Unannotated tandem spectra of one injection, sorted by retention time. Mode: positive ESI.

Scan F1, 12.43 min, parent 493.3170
m/z | rel_int [%]
----- | -----
82.9472 | 9
115.0802 | 7
127.0365 | 10
137.0541 | 9
153.0042 | 9
155.0111 | 6
159.0405 | 7
162.9038 | 19
164.9059 | 8
181.0455 | 8
191.0171 | 7
202.0172 | 11
209.0357 | 7
211.0903 | 15
218.0768 | 6
228.9581 | 10
238.0345 | 7
243.0931 | 7
260.8882 | 6
266.1639 | 6
269.8223 | 6
283.1068 | 9
296.1455 | 7
348.1989 | 12
348.7313 | 10
361.1635 | 9
407.2987 | 7
418.2561 | 8
424.1485 | 7
425.4202 | 8
449.1564 | 8
451.3834 | 6
458.4930 | 6
477.3983 | 7
491.3824 | 6
493.3183 | 100

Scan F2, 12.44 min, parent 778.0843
m/z | rel_int [%]
----- | -----
155.0027 | 6
165.9454 | 5
184.8885 | 5
190.9103 | 5
225.0524 | 5
227.0424 | 11
227.0795 | 6
228.9258 | 9
236.9637 | 5
243.9460 | 5
246.9206 | 5
248.9144 | 8
281.0452 | 6
284.1151 | 7
284.8109 | 14
297.9350 | 13
302.0743 | 6
309.2055 | 5
315.9461 | 7
317.9383 | 9
356.0721 | 5
358.9484 | 5
389.9626 | 5
416.2070 | 5
421.3781 | 5
436.9088 | 6
449.9626 | 7
480.0234 | 5
541.9299 | 5
561.9806 | 7
693.9912 | 100
695.0089 | 21
736.0392 | 28
775.5200 | 5
775.7993 | 6
778.0892 | 17

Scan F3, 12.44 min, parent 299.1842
m/z | rel_int [%]
----- | -----
97.0676 | 11
123.1106 | 5
162.9119 | 18
192.8746 | 17
194.8685 | 6
199.9038 | 9
215.8955 | 6
220.1121 | 5
233.8980 | 8
235.8985 | 13
237.1269 | 12
253.1755 | 14
255.1905 | 10
257.1178 | 10
258.2475 | 16
262.8553 | 4
274.8547 | 9
297.2335 | 10
297.2956 | 6
299.1836 | 100

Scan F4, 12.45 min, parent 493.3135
m/z | rel_int [%]
----- | -----
80.9457 | 6
138.9841 | 13
180.9865 | 9
184.8881 | 8
206.8730 | 7
207.0112 | 7
208.9190 | 7
211.0378 | 8
221.1558 | 6
244.7904 | 8
277.9131 | 5
279.1862 | 7
323.1473 | 8
351.2477 | 7
357.1003 | 7
365.1657 | 8
375.1690 | 4
393.2939 | 8
398.8128 | 7
404.7072 | 8
408.7838 | 6
424.8051 | 4
437.1919 | 8
445.2878 | 4
455.3089 | 3
467.1887 | 8
477.2959 | 6
490.3011 | 5
491.1854 | 8
491.4421 | 7
493.3126 | 100

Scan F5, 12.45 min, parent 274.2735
m/z | rel_int [%]
----- | -----
88.0755 | 9
97.0646 | 7
123.0829 | 10
160.0914 | 9
165.1123 | 7
171.0641 | 11
214.1620 | 9
233.9804 | 6
274.2758 | 100

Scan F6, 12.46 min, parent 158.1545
m/z | rel_int [%]
----- | -----
78.9979 | 8
98.0614 | 8
115.9642 | 36
116.9721 | 8
118.9266 | 10
136.9826 | 8
139.1110 | 10
140.0698 | 3
141.9570 | 8
144.0051 | 7
158.1520 | 100

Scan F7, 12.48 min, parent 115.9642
m/z | rel_int [%]
----- | -----
92.9501 | 30
115.9631 | 100

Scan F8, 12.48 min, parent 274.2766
m/z | rel_int [%]
----- | -----
106.0080 | 7
106.0841 | 9
107.9679 | 8
151.8292 | 5
157.0262 | 7
158.9878 | 8
160.9875 | 4
164.0774 | 4
168.1037 | 6
184.1334 | 6
188.0325 | 3
189.0094 | 6
190.8982 | 5
191.9111 | 6
209.0734 | 3
209.8660 | 5
211.0122 | 2
215.1173 | 6
219.0906 | 6
229.2285 | 5
232.0291 | 5
232.1711 | 9
233.1112 | 5
250.9890 | 7
255.2648 | 8
257.2634 | 4
259.8687 | 3
274.2753 | 100

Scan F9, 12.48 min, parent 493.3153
m/z | rel_int [%]
----- | -----
80.9465 | 6
82.9453 | 9
90.9793 | 4
121.9498 | 5
138.8345 | 7
150.9571 | 6
155.0665 | 5
160.9077 | 4
164.9294 | 7
176.9698 | 9
184.8884 | 6
208.9167 | 8
237.0149 | 6
265.1569 | 4
279.8450 | 6
282.8169 | 4
284.8147 | 6
289.1313 | 7
334.7506 | 7
353.2530 | 3
357.1053 | 4
362.3198 | 5
375.1312 | 5
376.9835 | 7
404.9957 | 9
416.7883 | 6
421.1099 | 6
421.2145 | 6
425.7899 | 5
435.2123 | 4
448.0887 | 5
475.4016 | 5
477.4568 | 5
490.0631 | 6
490.4207 | 7
493.3158 | 100

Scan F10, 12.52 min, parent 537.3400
m/z | rel_int [%]
----- | -----
83.0493 | 5
89.0609 | 7
125.1337 | 6
156.0791 | 7
171.0124 | 6
173.0235 | 9
199.0918 | 11
240.1057 | 5
266.9997 | 7
268.1432 | 7
281.3002 | 6
282.2801 | 11
284.8156 | 8
286.0508 | 12
299.0602 | 12
299.2828 | 6
299.3102 | 6
303.1533 | 8
316.2636 | 7
341.0157 | 7
350.0750 | 6
356.0684 | 5
411.8221 | 5
426.2131 | 6
427.9921 | 6
450.7266 | 8
466.9122 | 10
488.8642 | 6
488.9977 | 5
491.8112 | 6
498.3546 | 8
505.3615 | 7
507.8170 | 6
528.8137 | 5
534.2081 | 8
537.3405 | 100

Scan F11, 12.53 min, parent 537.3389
m/z | rel_int [%]
----- | -----
81.0402 | 6
99.0463 | 5
123.0436 | 7
132.9899 | 8
141.9930 | 7
156.0774 | 9
160.9156 | 6
165.1663 | 6
168.0329 | 8
170.8915 | 6
215.0031 | 9
225.0424 | 6
233.0451 | 6
238.1506 | 6
256.2653 | 6
261.0699 | 6
267.0020 | 5
269.8174 | 7
282.2858 | 15
283.2555 | 6
302.8994 | 6
330.8899 | 8
356.8381 | 6
399.2193 | 6
415.8504 | 7
434.3126 | 6
445.8177 | 9
472.6563 | 9
497.0287 | 10
499.2827 | 6
511.0121 | 8
519.3640 | 8
521.3909 | 8
535.3034 | 7
535.3409 | 7
537.3423 | 100

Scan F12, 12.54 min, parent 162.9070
m/z | rel_int [%]
----- | -----
114.9553 | 16
117.9580 | 12
122.0195 | 12
123.0999 | 8
128.0150 | 13
132.9645 | 6
136.0604 | 10
136.1130 | 15
137.0703 | 8
147.0887 | 11
148.8225 | 9
149.0814 | 19
162.9086 | 100

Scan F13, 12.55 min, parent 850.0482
m/z | rel_int [%]
----- | -----
164.0425 | 2
175.9905 | 4
194.0013 | 3
200.8831 | 2
212.9106 | 3
226.9998 | 2
245.9394 | 10
246.9219 | 3
248.9162 | 4
250.9353 | 2
254.9712 | 3
286.0061 | 2
295.9340 | 2
297.9307 | 3
299.9280 | 7
317.9442 | 3
319.9365 | 2
324.9260 | 2
325.9866 | 2
339.9435 | 2
341.9142 | 2
342.3058 | 3
342.7756 | 3
357.1562 | 2
360.9419 | 2
410.9523 | 2
411.0038 | 2
523.9545 | 3
563.9805 | 5
655.9796 | 3
675.9746 | 5
807.9985 | 100
809.0098 | 20
809.9798 | 2
831.2438 | 2
850.0468 | 25

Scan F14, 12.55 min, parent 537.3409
m/z | rel_int [%]
----- | -----
80.9482 | 7
96.9183 | 5
147.9164 | 6
153.1308 | 6
180.9165 | 6
190.9005 | 5
197.1929 | 6
202.0388 | 10
224.0667 | 5
227.0853 | 5
233.0156 | 8
236.0424 | 5
240.7490 | 7
255.1392 | 5
256.2592 | 11
258.8833 | 5
270.8452 | 5
281.2991 | 5
282.2819 | 21
283.2755 | 9
284.7978 | 5
285.2603 | 6
299.3075 | 5
300.3091 | 7
311.2863 | 6
318.9286 | 8
329.8188 | 6
360.7790 | 5
371.0962 | 5
380.9000 | 7
447.0141 | 7
475.3073 | 7
507.8104 | 6
529.3127 | 5
535.2972 | 12
537.3402 | 100

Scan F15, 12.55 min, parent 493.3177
m/z | rel_int [%]
----- | -----
107.9677 | 9
118.0722 | 9
125.0973 | 7
147.0117 | 7
153.0041 | 6
158.9674 | 6
165.0877 | 6
190.9003 | 6
199.8040 | 8
215.0232 | 6
236.8736 | 6
242.8543 | 11
243.0576 | 6
262.1189 | 6
269.1548 | 6
274.8030 | 6
282.8209 | 6
312.8426 | 5
318.7583 | 7
319.1148 | 7
328.0064 | 6
381.2394 | 7
394.8951 | 6
422.7189 | 6
431.7179 | 8
455.2235 | 6
471.7960 | 8
473.2801 | 5
479.3416 | 6
489.7729 | 11
490.3459 | 6
490.4395 | 11
491.1948 | 7
491.2236 | 5
491.2972 | 6
493.3146 | 100

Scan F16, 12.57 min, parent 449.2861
m/z | rel_int [%]
----- | -----
80.9496 | 9
90.9838 | 14
113.0678 | 11
145.1045 | 8
156.0753 | 10
165.1013 | 11
168.8437 | 9
171.0125 | 15
217.0581 | 9
244.8549 | 8
249.0801 | 5
253.0760 | 11
266.9266 | 8
267.0076 | 20
271.8915 | 13
272.9366 | 12
277.7753 | 12
282.8998 | 11
301.9144 | 11
307.0150 | 9
323.2611 | 8
336.8444 | 9
344.7734 | 12
358.9263 | 5
374.8987 | 17
390.2760 | 11
390.8167 | 9
393.2342 | 11
404.7100 | 17
407.2957 | 9
408.2988 | 9
422.7967 | 4
425.7233 | 8
430.2661 | 8
447.2859 | 10
449.2900 | 100

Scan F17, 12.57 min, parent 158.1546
m/z | rel_int [%]
----- | -----
90.9762 | 30
111.1152 | 9
115.9656 | 25
116.9722 | 8
121.1011 | 11
125.0046 | 11
126.9685 | 6
133.9730 | 9
135.9754 | 22
141.0487 | 8
152.9666 | 11
158.1540 | 100

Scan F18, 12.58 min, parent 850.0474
m/z | rel_int [%]
----- | -----
87.9770 | 2
119.8434 | 2
140.0708 | 2
154.9987 | 2
227.9301 | 4
233.0588 | 2
235.9434 | 2
236.9591 | 1
243.9440 | 3
246.9178 | 2
250.9123 | 2
284.8155 | 4
299.0588 | 3
299.9360 | 2
319.9332 | 2
319.9918 | 2
339.9465 | 2
348.9707 | 2
353.2252 | 2
396.7437 | 2
404.2330 | 2
523.9498 | 2
543.9680 | 4
618.5958 | 2
655.9838 | 2
672.0106 | 2
675.9799 | 4
695.9918 | 2
711.1764 | 2
735.6658 | 2
807.8662 | 2
807.9238 | 6
808.0027 | 100
809.0073 | 20
809.9940 | 5
850.0449 | 29

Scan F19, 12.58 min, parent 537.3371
m/z | rel_int [%]
----- | -----
80.9488 | 6
109.1008 | 5
140.9088 | 6
140.9598 | 5
173.0061 | 6
176.0437 | 7
184.8927 | 6
190.9091 | 10
207.8694 | 5
209.0781 | 5
214.0442 | 8
215.0852 | 5
237.1133 | 5
246.9142 | 5
256.2731 | 6
266.9906 | 8
282.2059 | 5
282.2825 | 16
283.2824 | 12
285.0142 | 15
299.0472 | 7
309.2788 | 5
353.0176 | 9
353.7626 | 5
431.9872 | 5
452.8363 | 8
463.1586 | 7
472.2802 | 7
478.3012 | 5
480.1110 | 6
483.2123 | 5
492.3315 | 5
500.4144 | 6
535.2181 | 9
535.2645 | 8
537.3378 | 100

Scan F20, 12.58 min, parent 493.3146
m/z | rel_int [%]
----- | -----
127.0379 | 4
131.8730 | 3
140.9831 | 6
171.0661 | 6
174.8619 | 7
175.0364 | 6
184.8905 | 5
185.0079 | 7
223.9894 | 6
244.1268 | 4
255.1253 | 6
284.8127 | 3
290.9579 | 5
293.9718 | 8
322.9804 | 5
325.7877 | 4
354.1961 | 5
389.1316 | 5
404.1793 | 4
407.2371 | 6
409.1581 | 5
417.2437 | 3
428.1351 | 4
452.0057 | 3
475.1638 | 9
476.2050 | 5
487.2883 | 4
490.3453 | 5
491.3248 | 7
493.3114 | 100

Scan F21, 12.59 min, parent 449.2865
m/z | rel_int [%]
----- | -----
80.9435 | 8
111.0473 | 7
111.1132 | 8
155.0194 | 8
184.8871 | 7
191.9813 | 9
207.0363 | 6
208.1185 | 7
215.0979 | 8
218.9239 | 11
224.0647 | 6
225.0470 | 8
233.0791 | 8
242.8501 | 9
245.1158 | 6
253.1411 | 5
253.1760 | 13
253.9238 | 8
261.8336 | 5
284.8188 | 9
325.2973 | 7
341.2331 | 7
363.1238 | 8
386.0138 | 8
406.1738 | 5
413.9933 | 6
426.8043 | 7
427.7454 | 5
428.7203 | 8
431.1583 | 7
432.2465 | 5
447.1385 | 12
447.2196 | 7
447.3129 | 6
447.3502 | 9
449.2901 | 100

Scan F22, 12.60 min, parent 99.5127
m/z | rel_int [%]
----- | -----
78.9987 | 38
84.0833 | 18
88.0059 | 41
88.0236 | 18
92.9465 | 8
93.0021 | 6
96.9932 | 25
97.0106 | 100
98.0083 | 54

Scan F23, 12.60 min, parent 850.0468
m/z | rel_int [%]
----- | -----
117.0917 | 2
140.0691 | 2
144.1069 | 2
155.9831 | 4
167.9416 | 3
175.9949 | 3
190.9007 | 2
245.9367 | 5
246.9216 | 3
283.0904 | 3
299.9271 | 4
317.1771 | 2
319.9343 | 3
339.9340 | 3
351.2313 | 3
359.0137 | 2
371.1019 | 2
400.0187 | 2
419.3861 | 2
431.9470 | 2
459.2214 | 2
543.9706 | 4
568.0820 | 2
583.9702 | 2
591.9583 | 2
611.1331 | 3
635.9716 | 2
675.9792 | 8
676.9981 | 2
790.4550 | 2
807.9988 | 100
808.3730 | 3
809.0039 | 22
810.0229 | 6
831.7050 | 2
850.0518 | 17

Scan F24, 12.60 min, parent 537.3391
m/z | rel_int [%]
----- | -----
87.9779 | 6
146.9143 | 4
148.9367 | 4
163.9068 | 5
174.0194 | 5
178.9664 | 5
179.0711 | 4
180.0302 | 5
185.0629 | 6
188.9922 | 4
226.0530 | 4
241.1076 | 4
251.0267 | 4
251.9695 | 8
256.2640 | 8
271.1509 | 5
281.2990 | 10
282.2865 | 10
305.1071 | 4
307.1051 | 4
307.2492 | 5
329.0916 | 4
334.7541 | 5
338.9594 | 5
349.3555 | 4
366.8692 | 4
369.0381 | 5
371.0795 | 5
373.1053 | 5
376.7257 | 4
394.1267 | 6
439.0995 | 4
453.4759 | 4
453.9955 | 4
514.8866 | 4
537.3386 | 100

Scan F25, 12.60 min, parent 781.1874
m/z | rel_int [%]
----- | -----
80.9463 | 11
86.1099 | 9
163.9764 | 7
180.9835 | 7
207.0303 | 10
222.0058 | 7
225.0453 | 8
243.9389 | 10
247.1830 | 7
248.9140 | 12
254.9908 | 8
258.8937 | 7
284.0489 | 7
285.0113 | 8
297.0919 | 8
299.0641 | 18
318.8583 | 9
326.9925 | 7
355.0674 | 12
357.0687 | 15
359.2097 | 7
371.0897 | 7
384.1430 | 7
384.7366 | 10
399.0418 | 7
400.2206 | 9
407.7383 | 7
415.2466 | 7
423.1889 | 8
445.6957 | 8
449.9370 | 9
693.9915 | 100
694.9977 | 30
736.0362 | 44
737.0590 | 17
781.1885 | 71

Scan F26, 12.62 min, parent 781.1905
m/z | rel_int [%]
----- | -----
123.0409 | 6
148.0621 | 5
149.1340 | 6
194.1037 | 6
210.9930 | 5
223.0686 | 7
226.0295 | 5
228.9115 | 7
267.9965 | 7
281.0392 | 8
282.0494 | 7
285.0068 | 5
299.0602 | 11
301.9940 | 6
326.9713 | 5
331.9644 | 5
343.0096 | 5
355.0732 | 5
357.0628 | 8
371.1005 | 9
372.1020 | 7
373.0952 | 8
375.0841 | 6
392.9808 | 5
409.9492 | 5
439.7157 | 6
445.1242 | 6
446.1086 | 8
449.9606 | 7
504.1104 | 5
561.9747 | 5
693.9890 | 50
695.0037 | 6
736.0312 | 19
778.0548 | 8
781.1888 | 100

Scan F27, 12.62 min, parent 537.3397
m/z | rel_int [%]
----- | -----
115.0763 | 5
137.0090 | 7
149.0480 | 5
169.0963 | 5
171.0172 | 6
203.0275 | 4
205.0392 | 5
207.1319 | 7
211.0253 | 4
231.0699 | 5
256.2658 | 4
266.9590 | 5
267.1718 | 5
279.1309 | 5
281.0520 | 8
282.2782 | 6
284.2901 | 5
299.0630 | 7
302.9849 | 6
309.2096 | 5
318.7840 | 5
355.0729 | 12
366.1060 | 5
392.1378 | 5
393.1685 | 4
399.2564 | 5
399.7094 | 5
408.3244 | 5
422.8569 | 5
448.7432 | 5
451.4010 | 6
463.3105 | 5
475.4012 | 9
532.4529 | 5
535.1512 | 6
537.3364 | 100

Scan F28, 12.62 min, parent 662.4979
m/z | rel_int [%]
----- | -----
121.0614 | 7
136.0623 | 100
137.0055 | 6
137.0656 | 20
158.9924 | 10
163.0717 | 7
171.0082 | 5
203.0323 | 6
219.1758 | 7
248.0723 | 8
255.0435 | 8
276.9203 | 8
281.1034 | 6
282.8157 | 18
285.8177 | 7
326.8839 | 6
327.1225 | 7
328.0815 | 7
345.9589 | 8
351.9825 | 5
353.2520 | 7
419.3128 | 10
423.1035 | 6
439.2065 | 8
450.7421 | 6
487.1122 | 5
494.9856 | 7
497.3877 | 9
510.6920 | 7
514.0316 | 9
553.8358 | 7
559.4833 | 7
605.2846 | 6
659.3447 | 7
660.6324 | 7
662.5024 | 85

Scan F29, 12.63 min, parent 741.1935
m/z | rel_int [%]
----- | -----
87.9810 | 8
149.0500 | 28
167.0568 | 8
221.0843 | 21
223.0797 | 8
225.0443 | 32
231.0998 | 11
239.0944 | 25
239.1752 | 9
240.1015 | 20
281.0514 | 42
282.8269 | 10
283.0359 | 13
285.0106 | 11
299.0294 | 20
299.0605 | 100
300.0615 | 33
301.0567 | 23
326.9679 | 9
344.9869 | 14
355.0691 | 13
355.0963 | 10
359.0291 | 14
369.8032 | 8
400.9966 | 8
417.0518 | 19
429.0959 | 31
430.0970 | 15
431.0872 | 28
434.2735 | 10
494.0138 | 8
503.1005 | 46
504.1163 | 10
505.1088 | 12
709.2433 | 8
737.4968 | 11

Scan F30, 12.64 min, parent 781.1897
m/z | rel_int [%]
----- | -----
168.0568 | 3
184.8907 | 3
223.0640 | 11
224.0680 | 3
225.0444 | 5
226.0454 | 3
227.0423 | 4
279.0653 | 3
281.0498 | 3
284.8103 | 3
285.0120 | 7
286.0138 | 3
297.0828 | 4
299.0674 | 9
300.0665 | 5
355.0721 | 12
356.0673 | 8
357.0812 | 8
371.1009 | 10
372.1037 | 10
373.1061 | 10
375.0990 | 4
429.0833 | 3
431.1112 | 4
445.1215 | 4
446.1193 | 5
447.1235 | 4
448.1257 | 4
505.1000 | 4
561.9744 | 4
579.9891 | 5
693.9874 | 27
694.9963 | 4
736.0394 | 7
778.0883 | 5
781.1871 | 100

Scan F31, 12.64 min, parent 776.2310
m/z | rel_int [%]
----- | -----
147.0636 | 11
149.0460 | 26
184.8878 | 10
207.0354 | 16
223.0630 | 26
224.0680 | 14
225.0446 | 43
225.9271 | 10
239.0935 | 15
250.9723 | 10
265.0238 | 21
266.9981 | 35
268.0075 | 12
281.0510 | 24
283.0466 | 18
285.0092 | 35
297.0814 | 19
299.0627 | 72
341.0206 | 15
355.0684 | 48
356.0711 | 20
357.0749 | 21
359.0284 | 58
371.1004 | 100
372.1031 | 29
373.1062 | 18
409.9505 | 12
429.0875 | 23
430.0909 | 12
445.1191 | 55
447.1252 | 16
503.1017 | 10
504.1037 | 10
693.9883 | 65
694.9938 | 13
736.0425 | 15

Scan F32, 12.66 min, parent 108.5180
m/z | rel_int [%]
----- | -----
75.9469 | 35
95.5102 | 45
96.0094 | 48
97.5153 | 100

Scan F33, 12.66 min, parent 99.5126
m/z | rel_int [%]
----- | -----
78.9968 | 32
83.0440 | 23
87.0062 | 25
88.0054 | 100
96.9170 | 37
97.0109 | 77
98.0076 | 21

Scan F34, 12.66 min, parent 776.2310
m/z | rel_int [%]
----- | -----
167.0582 | 9
207.0319 | 15
223.0646 | 27
225.0460 | 24
265.0220 | 10
266.9999 | 31
267.9968 | 7
281.0547 | 32
282.0524 | 12
285.0095 | 28
297.0821 | 15
298.0873 | 13
299.0624 | 52
300.0638 | 9
301.0592 | 10
341.0164 | 12
355.0704 | 62
356.0741 | 30
357.0667 | 16
358.0662 | 7
359.0297 | 25
360.0249 | 14
371.1012 | 100
372.1017 | 30
373.0955 | 15
429.0898 | 22
430.0887 | 8
431.0895 | 8
432.0934 | 7
445.1201 | 36
446.1179 | 14
447.1180 | 13
503.1048 | 17
504.1051 | 9
693.9915 | 30
736.0345 | 15

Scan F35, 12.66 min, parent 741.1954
m/z | rel_int [%]
----- | -----
147.0662 | 20
149.0452 | 31
167.0559 | 23
169.0506 | 4
207.0318 | 9
221.0864 | 7
222.0901 | 5
223.0643 | 7
225.0444 | 19
239.0951 | 47
265.0182 | 8
266.9995 | 16
281.0518 | 34
282.0528 | 15
283.0273 | 8
285.0114 | 7
299.0619 | 100
300.0623 | 30
301.0657 | 15
324.9874 | 5
326.9681 | 8
341.0206 | 10
344.9715 | 11
346.9695 | 5
355.0693 | 22
356.0753 | 8
359.0277 | 36
360.0332 | 8
415.0353 | 11
416.0319 | 5
429.0901 | 31
430.0892 | 11
431.0968 | 14
503.1057 | 56
504.1098 | 21
505.1085 | 25

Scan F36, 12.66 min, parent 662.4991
m/z | rel_int [%]
----- | -----
136.0622 | 100
137.0470 | 2
137.0693 | 6
143.0030 | 2
162.8881 | 2
165.0914 | 2
172.9346 | 2
178.8823 | 2
189.0865 | 2
190.8993 | 2
208.9884 | 2
215.9956 | 3
245.0536 | 2
282.8166 | 2
284.8142 | 2
293.0432 | 2
295.1436 | 2
295.9029 | 3
301.1711 | 3
301.7894 | 3
324.1127 | 2
326.1679 | 2
329.1397 | 3
353.2728 | 2
364.8925 | 3
392.3456 | 2
408.2075 | 2
429.1637 | 2
448.3519 | 2
492.9159 | 2
495.2594 | 2
534.2926 | 2
607.3907 | 3
614.1979 | 2
659.5623 | 2
662.5013 | 38

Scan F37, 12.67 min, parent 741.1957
m/z | rel_int [%]
----- | -----
147.0651 | 9
149.0453 | 29
150.0439 | 4
167.0551 | 19
168.0552 | 5
207.0325 | 12
221.0846 | 10
223.0660 | 4
225.0420 | 22
226.0473 | 5
239.0950 | 22
266.9976 | 6
281.0506 | 31
282.0502 | 6
283.0327 | 9
285.0103 | 8
299.0622 | 100
300.0638 | 27
301.0601 | 18
324.9849 | 6
326.9610 | 7
341.0190 | 8
344.9753 | 10
355.0685 | 20
356.0692 | 7
359.0309 | 28
360.0307 | 6
361.0259 | 7
415.0345 | 14
416.0494 | 5
429.0870 | 25
430.0896 | 13
431.0823 | 6
503.1102 | 43
504.1091 | 21
505.1067 | 20

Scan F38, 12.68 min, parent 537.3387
m/z | rel_int [%]
----- | -----
83.0103 | 4
89.0621 | 4
99.0418 | 3
121.0346 | 3
144.9590 | 3
151.0583 | 6
155.0727 | 4
158.9638 | 4
162.1374 | 4
184.8877 | 3
188.0911 | 3
204.0488 | 3
221.1161 | 4
225.0634 | 5
226.1056 | 4
254.2513 | 3
262.8354 | 4
263.8397 | 3
281.0518 | 4
281.2948 | 6
282.2810 | 16
283.0423 | 4
285.0150 | 3
299.0707 | 5
366.8001 | 3
371.1043 | 8
374.0781 | 3
381.7971 | 3
399.2482 | 4
409.0463 | 3
417.2048 | 4
447.6992 | 3
473.1653 | 3
479.8194 | 4
535.3184 | 5
537.3412 | 100

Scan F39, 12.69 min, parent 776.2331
m/z | rel_int [%]
----- | -----
149.0455 | 9
167.0564 | 13
207.0313 | 11
223.0662 | 35
225.0440 | 32
226.0449 | 6
239.0979 | 6
267.0003 | 19
268.0023 | 6
268.9931 | 6
281.0527 | 21
285.0093 | 22
297.0847 | 21
298.0823 | 7
299.0613 | 41
300.0637 | 9
301.0603 | 7
341.0201 | 6
355.0716 | 37
356.0744 | 18
357.0690 | 11
358.0709 | 7
359.0262 | 20
371.1028 | 100
372.1049 | 31
373.1013 | 18
429.0901 | 12
430.0902 | 8
445.1203 | 46
446.1219 | 18
447.1213 | 12
503.1071 | 17
504.1165 | 10
505.1078 | 6
693.9915 | 25
736.0411 | 6

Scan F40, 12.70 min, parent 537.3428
m/z | rel_int [%]
----- | -----
154.8870 | 5
166.9093 | 5
175.1030 | 5
184.8951 | 4
206.8796 | 7
209.0964 | 6
215.7906 | 5
244.1384 | 4
256.2669 | 6
267.0003 | 4
269.1310 | 6
282.2844 | 9
283.3005 | 6
284.8053 | 6
285.0121 | 4
303.8158 | 4
326.9860 | 5
328.8292 | 6
333.0042 | 4
350.8981 | 4
361.8908 | 4
367.1691 | 4
369.1759 | 5
371.1020 | 4
371.2267 | 6
373.1022 | 4
388.1835 | 4
425.7522 | 6
435.7617 | 4
452.7299 | 6
464.2231 | 4
498.2897 | 4
508.2578 | 4
519.4908 | 4
535.4133 | 4
537.3419 | 100

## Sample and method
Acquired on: maXis 4G
Run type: blank
Dataset: Nobel twin study blood plasma
